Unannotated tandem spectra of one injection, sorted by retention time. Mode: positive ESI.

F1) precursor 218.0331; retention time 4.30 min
MAIN PEAKS (>15%): 177.003, 98.973, 200.089, 134.987, 87.043, 171.079, 183.020, 100.991, 157.983, 189.100, 154.085, 194.985, 150.951, 195.006, 116.987, 183.080, 119.002

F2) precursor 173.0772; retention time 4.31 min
MAIN PEAKS (>15%): 173.077, 132.954
OTHER PEAKS (<15%): 132.000, 131.927, 104.010, 110.106, 115.953, 150.015, 104.983, 149.971, 166.959, 133.927, 149.938, 97.991, 149.011

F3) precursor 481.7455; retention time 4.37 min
MAIN PEAKS (>15%): 86.095, 129.099, 478.766, 134.042, 301.119, 247.131, 84.043, 358.690, 130.106, 481.749, 479.029, 255.114, 199.106, 217.063, 263.143, 268.089, 224.095, 415.229, 120.078, 377.194, 193.136, 360.135, 472.737, 479.294, 480.201
OTHER PEAKS (<15%): 116.037, 211.179, 414.873

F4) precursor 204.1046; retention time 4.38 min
MAIN PEAKS (>15%): 204.106, 187.078, 158.101
OTHER PEAKS (<15%): 180.044, 141.071, 181.983, 143.037, 106.997, 98.963, 106.034, 170.115, 158.120, 100.106, 116.045, 128.993, 188.071, 140.964, 176.020, 139.992, 181.014, 158.974, 187.115, 120.993, 124.110, 81.067, 186.028

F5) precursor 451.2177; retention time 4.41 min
MAIN PEAKS (>15%): 120.079, 281.112, 318.180, 143.115, 331.135
OTHER PEAKS (<15%): 451.220, 332.135, 104.052, 245.089, 283.109, 273.163, 422.864, 239.119, 412.235, 201.077, 224.061, 392.910, 217.098, 213.054, 222.051, 298.125, 449.172, 133.060, 148.090, 284.102, 300.086, 421.710, 449.108

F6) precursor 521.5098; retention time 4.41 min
MAIN PEAKS (>15%): 498.485, 507.496, 518.619, 86.096, 247.934, 507.999, 84.078, 129.102, 299.135, 320.163, 519.288, 470.198, 309.180, 400.205
OTHER PEAKS (<15%): 444.129, 239.829, 511.668, 478.760, 227.106, 489.663, 495.655, 509.431, 348.669, 388.849, 466.492, 514.279, 221.078, 240.133

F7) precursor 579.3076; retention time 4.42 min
MAIN PEAKS (>15%): 579.307, 472.278, 148.060, 387.145, 226.153, 486.218, 187.108, 577.317, 129.101, 272.130, 120.079
OTHER PEAKS (<15%): 226.120, 195.115, 576.978, 86.094, 576.293, 215.106, 282.108, 317.140, 228.133, 258.142, 473.277, 214.160, 496.784, 524.603, 126.926, 173.125, 183.148

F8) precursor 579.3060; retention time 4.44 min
MAIN PEAKS (>15%): 579.303, 387.152, 472.273, 129.101, 576.305
OTHER PEAKS (<15%): 486.226, 487.215, 473.278, 226.157, 576.673, 195.096, 577.253, 573.246, 573.301, 576.268, 167.080, 218.095, 274.131, 186.056, 169.099, 487.138, 171.123, 213.087, 494.278, 577.324, 499.867, 369.138, 547.781

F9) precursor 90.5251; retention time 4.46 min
MAIN PEAKS (>15%): 87.003, 79.018, 88.024, 89.011, 87.096, 88.005
OTHER PEAKS (<15%): 77.997

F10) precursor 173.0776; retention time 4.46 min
MAIN PEAKS (>15%): 173.078, 149.946, 155.969, 132.958, 130.060
OTHER PEAKS (<15%): 131.926, 137.993, 140.036, 150.001, 153.092, 111.982, 130.992, 88.950, 149.003, 164.965, 167.977, 169.942, 155.113, 126.970, 132.100, 116.069, 168.966

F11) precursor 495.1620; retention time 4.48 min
MAIN PEAKS (>15%): 301.114, 302.101, 460.119, 319.126, 284.088, 283.104, 459.135, 493.175, 320.129, 255.107, 256.096, 210.090, 299.143, 477.197, 432.191
OTHER PEAKS (<15%): 303.101, 339.165, 285.102, 136.074, 253.115, 491.875, 227.119, 308.143, 213.068, 461.128, 129.103, 472.993, 478.153

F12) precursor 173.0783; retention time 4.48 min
MAIN PEAKS (>15%): 173.078
OTHER PEAKS (<15%): 126.922, 167.982, 150.971, 130.987, 88.010, 167.947, 111.041, 154.956, 109.990, 169.080, 132.956, 133.010, 130.061, 133.922, 168.983, 131.928

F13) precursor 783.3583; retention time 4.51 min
MAIN PEAKS (>15%): 783.360, 129.101, 226.120, 244.128
OTHER PEAKS (<15%): 213.087, 130.085, 299.136, 344.127, 409.206, 181.101, 530.194, 780.387, 717.325, 475.182, 524.324, 243.119, 263.146, 781.381, 120.080, 440.194, 214.092, 476.179, 159.071, 313.161, 471.266, 693.553, 317.130, 247.079

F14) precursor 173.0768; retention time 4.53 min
MAIN PEAKS (>15%): 173.076, 149.940
OTHER PEAKS (<15%): 130.987, 132.888, 149.001, 131.927, 108.985, 156.995, 131.011, 102.954, 104.007, 154.961, 111.985, 90.899, 150.961, 85.027

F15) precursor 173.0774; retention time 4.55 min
MAIN PEAKS (>15%): 173.077, 131.928
OTHER PEAKS (<15%): 132.959, 139.016, 121.007, 95.085, 150.047, 132.038, 149.942, 125.986, 113.939, 145.031, 167.946, 167.975, 133.024, 155.975, 144.030, 130.982, 150.004

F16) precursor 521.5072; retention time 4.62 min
MAIN PEAKS (>15%): 498.494, 507.496, 129.103, 86.094, 256.967, 498.994
OTHER PEAKS (<15%): 84.072, 104.054, 171.073, 443.238, 120.082, 473.514, 498.443, 341.073, 361.921, 362.864, 357.248, 136.083, 519.291, 421.705, 461.144, 255.104, 213.088, 218.057, 500.503, 245.129, 415.305, 459.082

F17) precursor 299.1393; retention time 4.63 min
MAIN PEAKS (>15%): 299.136
OTHER PEAKS (<15%): 208.064, 165.076, 276.077, 289.053, 136.108, 87.043, 239.130, 297.110, 226.109, 157.085, 117.069, 189.102, 238.927, 245.874, 201.141, 111.043, 128.048, 144.063, 206.085, 280.691, 103.036, 147.105, 211.082, 223.081, 257.247, 283.079, 134.997

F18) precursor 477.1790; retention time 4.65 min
MAIN PEAKS (>15%): 299.138, 300.141, 302.101
OTHER PEAKS (<15%): 256.091, 86.094, 303.111

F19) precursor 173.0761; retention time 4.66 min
MAIN PEAKS (>15%): 173.079, 149.941
OTHER PEAKS (<15%): 155.104, 100.025, 167.009, 90.974, 132.957, 101.023, 168.992, 153.975, 128.055, 131.998, 133.004, 101.056, 116.984, 162.038, 149.005, 171.031, 130.991, 158.053, 131.930, 139.073, 142.013

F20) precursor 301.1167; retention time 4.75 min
MAIN PEAKS (>15%): 255.109, 301.120, 256.099, 227.113, 228.107, 257.115
OTHER PEAKS (<15%): 167.074, 198.077, 241.098, 242.101, 200.106, 283.108, 299.136, 186.094, 212.101, 132.082, 221.076, 252.035, 212.079, 227.082, 211.085, 239.079, 255.070, 285.096, 209.050, 233.060, 181.094, 208.999

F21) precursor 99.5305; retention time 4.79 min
MAIN PEAKS (>15%): 87.006, 88.022, 96.009, 96.997, 88.005, 78.998, 81.934

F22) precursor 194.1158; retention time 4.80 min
MAIN PEAKS (>15%): 194.114
OTHER PEAKS (<15%): 137.096, 149.079, 188.960, 135.048, 171.992, 93.067, 131.086, 135.006, 169.974, 168.068, 167.018, 170.984

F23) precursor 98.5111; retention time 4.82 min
MAIN PEAKS (>15%): 96.010, 87.003, 79.018, 86.005, 77.004, 87.016, 88.023, 90.944, 77.997

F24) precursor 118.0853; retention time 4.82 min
MAIN PEAKS (>15%): 118.086, 98.975

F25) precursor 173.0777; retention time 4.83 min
MAIN PEAKS (>15%): 173.078, 150.012, 121.007
OTHER PEAKS (<15%): 155.976, 164.059, 131.931, 131.033, 150.032, 154.972, 132.000, 140.056, 128.061, 155.105, 132.984, 150.970, 86.095, 149.984, 114.063, 143.994, 149.911, 149.940, 134.167

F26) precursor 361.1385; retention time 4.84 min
MAIN PEAKS (>15%): 361.141, 273.122, 255.114, 199.083, 200.091
OTHER PEAKS (<15%): 283.111, 213.098, 301.111, 227.116, 163.074, 214.111, 299.095, 343.120, 242.092, 263.060, 325.089, 228.121, 241.070, 243.112, 302.123, 256.107, 164.068, 183.087, 221.110, 338.932, 321.212, 246.930, 209.106

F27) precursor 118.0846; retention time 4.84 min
MAIN PEAKS (>15%): 118.083
OTHER PEAKS (<15%): 98.972, 76.929, 106.005, 115.046, 105.016

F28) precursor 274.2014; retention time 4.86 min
MAIN PEAKS (>15%): 274.202
OTHER PEAKS (<15%): 85.027, 247.086, 248.077, 149.059, 272.256, 144.095, 253.099, 192.963, 215.123, 137.001, 123.031, 184.051, 142.133, 241.101, 146.986, 173.057, 113.095, 156.966, 182.924, 239.126, 191.971, 215.177, 216.225, 241.004, 217.259

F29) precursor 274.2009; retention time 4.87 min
MAIN PEAKS (>15%): 274.204, 85.028
OTHER PEAKS (<15%): 101.058, 215.119, 175.035, 115.078, 229.979, 116.017, 255.113, 258.942, 122.028, 212.108, 98.955, 230.123, 224.924, 235.034, 170.977, 231.091, 271.140, 170.924

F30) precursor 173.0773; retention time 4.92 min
MAIN PEAKS (>15%): 173.077
OTHER PEAKS (<15%): 149.960, 150.969, 116.070, 142.955, 146.994, 129.064, 155.970, 131.914, 167.949, 151.936, 165.019, 133.057, 149.930, 167.008

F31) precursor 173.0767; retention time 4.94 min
MAIN PEAKS (>15%): 173.077, 149.939, 131.926
OTHER PEAKS (<15%): 129.998, 167.014, 156.137, 149.096, 88.017, 139.021, 167.973, 99.074, 95.048, 130.992, 131.004, 159.953, 112.085, 155.103, 113.939, 155.973, 141.001

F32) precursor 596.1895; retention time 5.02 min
MAIN PEAKS (>15%): 475.171, 476.171, 241.132
OTHER PEAKS (<15%): 299.137, 221.127, 596.184, 120.079, 457.166, 253.129, 300.143, 240.127, 129.100, 477.178, 535.785, 226.115

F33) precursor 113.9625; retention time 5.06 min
MAIN PEAKS (>15%): 113.962, 90.947
OTHER PEAKS (<15%): 99.020, 83.064, 100.942

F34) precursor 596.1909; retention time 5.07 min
MAIN PEAKS (>15%): 475.170, 299.138, 476.174, 300.142, 596.190
OTHER PEAKS (<15%): 477.176, 120.080, 553.192, 240.124, 227.114, 591.598, 590.575, 594.305, 420.170, 231.122, 201.125, 241.136, 213.088

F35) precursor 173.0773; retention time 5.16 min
MAIN PEAKS (>15%): 173.077, 150.013, 149.938
OTHER PEAKS (<15%): 150.968, 127.968, 132.006, 130.997, 121.002, 129.068, 90.902, 155.969, 142.952

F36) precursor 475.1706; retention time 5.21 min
MAIN PEAKS (>15%): 299.140, 475.171, 300.141, 271.147
OTHER PEAKS (<15%): 211.127, 239.118, 284.116, 224.093, 443.087, 197.112, 256.116, 371.081, 254.119, 88.036, 276.956, 414.965, 165.079, 182.096, 381.140, 314.019, 373.110, 145.082, 194.117, 195.087, 225.101, 272.147, 327.024, 384.651

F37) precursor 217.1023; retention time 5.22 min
MAIN PEAKS (>15%): 217.102
OTHER PEAKS (<15%): 159.008, 204.218, 164.037, 180.107, 194.008, 121.089, 215.064, 141.126, 173.990, 138.062, 144.022, 143.079, 203.062, 147.113, 177.018, 192.951, 90.968, 128.987, 199.125, 123.078, 132.955

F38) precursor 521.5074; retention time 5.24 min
MAIN PEAKS (>15%): 498.491, 507.498, 489.049, 282.072, 273.941, 395.481, 482.278, 432.498, 510.495, 231.071, 347.672, 481.308, 518.883, 498.998, 227.175, 328.097, 519.284, 197.091, 415.433, 499.509, 143.974, 205.029, 426.475, 465.267, 500.254, 130.061, 209.166, 449.195

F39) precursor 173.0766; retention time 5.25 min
MAIN PEAKS (>15%): 173.078
OTHER PEAKS (<15%): 131.998, 132.889, 150.018, 149.935, 148.992, 150.898, 116.985, 120.084, 130.986, 131.926, 155.973, 105.029, 139.015, 164.966, 131.080

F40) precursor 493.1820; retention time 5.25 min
MAIN PEAKS (>15%): 493.182, 395.159, 299.137, 413.172, 431.181, 300.137, 227.116, 335.141, 287.133
OTHER PEAKS (<15%): 286.127, 225.101, 85.024, 353.149, 285.123, 226.108, 172.073, 271.140, 414.179, 212.090, 491.039, 86.099, 298.130, 396.151, 269.128, 475.167, 308.143, 490.197, 299.088

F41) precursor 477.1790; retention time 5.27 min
MAIN PEAKS (>15%): 299.138, 300.142, 475.171
OTHER PEAKS (<15%): 271.144

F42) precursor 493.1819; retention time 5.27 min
MAIN PEAKS (>15%): 493.180, 395.157, 475.170, 413.171, 299.137, 285.123, 287.136, 300.149, 396.163, 225.102, 269.129
OTHER PEAKS (<15%): 414.166, 240.126, 431.179, 286.131, 491.172, 351.168, 269.068, 239.122, 227.124, 208.071, 377.145, 307.143, 367.157, 254.144, 255.114, 224.112, 360.122

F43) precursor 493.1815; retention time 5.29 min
MAIN PEAKS (>15%): 475.168, 493.181, 413.162, 299.138, 395.157, 300.145, 227.120, 307.142, 476.164, 226.108, 297.118, 225.103
OTHER PEAKS (<15%): 225.081, 257.123, 241.127, 457.153, 474.157, 255.109, 269.128, 431.165, 201.125, 289.133, 323.133, 211.090, 491.151, 169.062, 138.079, 234.127

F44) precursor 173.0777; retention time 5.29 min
MAIN PEAKS (>15%): 173.076, 131.927
OTHER PEAKS (<15%): 132.004, 164.064, 116.967, 158.935, 150.013, 104.893, 111.980, 155.968, 132.950, 143.994, 109.966, 133.007, 168.981, 132.988

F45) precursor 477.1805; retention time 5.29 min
MAIN PEAKS (>15%): 299.138, 475.170, 475.245, 300.142
OTHER PEAKS (<15%): 225.099, 212.137, 240.128, 253.145, 272.144, 314.230, 271.143, 416.051, 126.020

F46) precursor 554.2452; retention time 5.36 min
MAIN PEAKS (>15%): 554.246, 536.239
OTHER PEAKS (<15%): 518.227, 500.217, 537.238, 519.231, 476.218, 501.214, 502.219, 271.201, 427.258, 538.235, 418.186, 552.247, 292.063, 436.244, 436.178, 482.198, 538.174, 347.185, 534.250, 97.073, 148.002, 321.189, 488.206, 494.221, 183.800, 163.970

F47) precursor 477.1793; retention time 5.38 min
MAIN PEAKS (>15%): 299.139, 462.267
OTHER PEAKS (<15%): 337.250, 300.138, 126.020, 208.064, 145.100, 475.170, 121.099, 239.182

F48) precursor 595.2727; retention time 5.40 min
MAIN PEAKS (>15%): 554.246, 536.234, 555.245, 572.253
OTHER PEAKS (<15%): 518.225, 537.238, 556.249, 500.213, 519.225

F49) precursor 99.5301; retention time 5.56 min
MAIN PEAKS (>15%): 87.004, 90.948, 87.065
OTHER PEAKS (<15%): 88.023

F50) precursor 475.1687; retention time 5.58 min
MAIN PEAKS (>15%): 475.169, 299.137, 300.141, 285.124
OTHER PEAKS (<15%): 239.116, 224.105, 284.115, 271.145, 212.091, 226.111, 225.103, 253.133, 241.131, 415.145, 301.147, 240.121, 266.098, 198.117, 297.227, 211.091, 236.100, 199.122, 371.103, 213.101, 255.141

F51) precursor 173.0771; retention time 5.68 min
MAIN PEAKS (>15%): 173.077, 150.013
OTHER PEAKS (<15%): 132.004, 149.939, 131.928, 155.973, 166.977, 95.012, 130.058, 132.956, 132.066, 113.963, 120.946, 84.956, 134.072

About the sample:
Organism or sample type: Mus musculus
Mass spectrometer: maXis
Health: autism spectrum disorder model
Study: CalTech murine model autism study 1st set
